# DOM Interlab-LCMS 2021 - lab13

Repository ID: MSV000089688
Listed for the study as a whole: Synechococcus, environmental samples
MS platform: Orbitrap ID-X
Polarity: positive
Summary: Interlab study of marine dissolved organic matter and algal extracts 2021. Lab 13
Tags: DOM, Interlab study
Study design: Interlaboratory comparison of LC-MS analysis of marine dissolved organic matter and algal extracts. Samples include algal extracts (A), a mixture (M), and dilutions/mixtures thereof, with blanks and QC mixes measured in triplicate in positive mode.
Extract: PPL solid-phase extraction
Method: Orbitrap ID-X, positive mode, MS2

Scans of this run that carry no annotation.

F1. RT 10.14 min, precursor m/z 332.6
strong (>30%): 270.5 332.6
medium (5-30%): 88.2 271.6
weak (<5%): 70.1 102.2 213.3 273.4 301.4 314.6

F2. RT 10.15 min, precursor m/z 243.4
strong (>30%): 147.3 151.3 165.3 193.3 225.4
medium (5-30%): 81.2 95.2 105.2 107.2 119.2 123.2 123.2 133.2 175.3

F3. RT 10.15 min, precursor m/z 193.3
strong (>30%): 165.3 193.3
medium (5-30%): 67.1 81.2 95.2 105.2 107.2 109.2 119.2 121.2 123.2 133.2 147.3 175.3

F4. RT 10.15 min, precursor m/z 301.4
strong (>30%): 81.2 95.2 109.2 121.2 139.2 187.3 205.4 237.4
medium (5-30%): 93.2 107.2 119.2 149.2 177.3 251.4

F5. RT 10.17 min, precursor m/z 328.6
strong (>30%): 158.3 176.3 328.6
medium (5-30%): 95.2 123.2 140.2 247.4 310.5
weak (<5%): 69.1 81.2 99.2 141.2 159.3 279.4

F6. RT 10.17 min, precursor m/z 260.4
strong (>30%): 147.3 165.3 193.3 225.4
medium (5-30%): 74.1 81.2 133.2 151.3 175.3 197.3 211.3 229.4 243.4 260.5

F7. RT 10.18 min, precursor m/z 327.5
strong (>30%): 140.2 158.3 176.3
medium (5-30%): 81.2 95.2 123.2 173.5 189.3 217.3 235.4 249.4 295.4 310.5 327.5

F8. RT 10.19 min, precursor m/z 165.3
strong (>30%): 81.2 105.2 119.2 147.3 165.3 165.3
medium (5-30%): 67.1 93.2 95.2 107.2 109.2 121.2 123.2 137.2

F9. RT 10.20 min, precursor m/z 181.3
strong (>30%): 117.1 121.2 140.1 173.5 181.3
medium (5-30%): 58.0 79.1 93.2 95.2 107.2 121.2 135.3 163.3 173.5

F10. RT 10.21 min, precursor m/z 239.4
strong (>30%): 109.2 179.3 207.3 239.4
medium (5-30%): 67.1 81.2 93.2 95.2 119.2 121.2 123.2 133.2 161.3 211.4

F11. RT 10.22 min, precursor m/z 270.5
strong (>30%): 270.5
medium (5-30%): 57.1 71.2 88.2 147.3 229.4
weak (<5%): 70.1 81.2 85.2 95.2 105.2 165.3 175.3 239.4

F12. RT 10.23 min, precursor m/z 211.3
strong (>30%): 67.1 81.2 91.1 105.2 119.2 147.3
medium (5-30%): 55.1 55.1 79.1 121.2 123.2 157.3 165.3 175.3

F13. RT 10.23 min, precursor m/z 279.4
strong (>30%): 219.3 279.4
medium (5-30%): 159.3 201.2 219.3 219.4 279.6
weak (<5%): 81.2 131.2 187.3 201.3 223.4 247.4 279.4

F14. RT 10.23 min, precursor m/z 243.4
strong (>30%): 147.3 165.3 229.4
medium (5-30%): 67.1 81.2 91.1 105.2 119.2 121.2 123.2 133.2 157.3 175.3 193.3

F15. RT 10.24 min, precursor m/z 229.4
strong (>30%): 81.2 147.3 165.3 229.4
medium (5-30%): 67.1 91.1 105.2 119.2 121.2 123.2 157.3 175.3 193.3 211.3

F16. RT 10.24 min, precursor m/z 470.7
strong (>30%): 257.4 285.4 317.5 408.6 470.7
medium (5-30%): 343.5 361.5 389.5 403.6 421.6 421.6 425.7 435.6 453.7

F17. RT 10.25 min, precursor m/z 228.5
strong (>30%): 81.2 147.3 165.3 175.3 228.5
medium (5-30%): 57.1 67.1 91.1 105.2 119.2 121.2 123.2 157.3 211.3

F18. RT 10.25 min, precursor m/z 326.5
strong (>30%): 277.4 294.4
medium (5-30%): 95.2 109.2 123.2 189.3 207.3 217.3 234.4 235.3 249.4 291.4 295.4 309.5

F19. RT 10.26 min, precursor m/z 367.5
strong (>30%): 251.3
medium (5-30%): 173.5 215.3 229.3 233.3 252.3 275.4 317.5 319.5 333.5 335.5 335.5 351.5 367.6

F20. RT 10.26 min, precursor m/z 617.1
strong (>30%): 117.2 175.3
medium (5-30%): 115.2 118.2 173.5 176.3 233.4 291.5 600.0 601.0 617.1
weak (<5%): 97.2 349.6 549.7

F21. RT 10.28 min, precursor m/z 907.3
strong (>30%): 173.5
medium (5-30%): 129.8 134.3 173.5 173.8 194.9 208.3 221.3 225.7 267.0 409.0 466.6 583.0 618.8

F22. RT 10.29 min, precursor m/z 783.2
strong (>30%): 173.5
medium (5-30%): 133.2 154.2 173.8 177.2 183.5 245.9 262.3 268.5 280.2 286.6 292.5 620.6 783.3

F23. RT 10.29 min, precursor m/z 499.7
strong (>30%): 499.7
medium (5-30%): 81.2 93.2 95.2 107.2 121.2 149.2 173.5 175.3 291.5 293.5 323.6 339.6 451.6

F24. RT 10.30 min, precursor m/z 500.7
strong (>30%): 500.7
medium (5-30%): 95.2 121.2 173.5 292.5 294.5 324.6 373.5 391.6 401.6 419.6 433.6 451.6 465.7

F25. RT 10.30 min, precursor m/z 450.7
strong (>30%): 401.6 415.6 419.6 433.7 450.7 450.8
medium (5-30%): 341.5 355.5 359.5 373.5 383.6 387.6

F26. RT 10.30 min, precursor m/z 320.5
strong (>30%): 125.2 133.2 179.3 203.3 207.3 211.3 225.3 239.4 243.4
medium (5-30%): 85.1 97.2 161.3 189.3 271.4

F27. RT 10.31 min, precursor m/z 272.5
strong (>30%): 272.5
medium (5-30%): 57.1 58.1 104.2
weak (<5%): 71.2 85.2 121.2 163.3 181.3 191.3 209.3 223.4 241.4 272.6

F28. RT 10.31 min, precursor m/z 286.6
strong (>30%): 268.5 286.6
medium (5-30%): 86.1 100.2 286.5
weak (<5%): 57.1 269.5

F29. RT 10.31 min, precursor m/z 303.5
strong (>30%): 85.1 97.2 125.2 133.2 161.3 179.3 189.3 203.3 207.3 211.3 225.3 239.4 243.4
medium (5-30%): 107.2

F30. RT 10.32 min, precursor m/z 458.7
strong (>30%): 331.5 349.5 359.5 363.5 377.5 381.6 391.6 409.6 409.6 423.6 441.7
medium (5-30%): 317.5 391.6 410.6
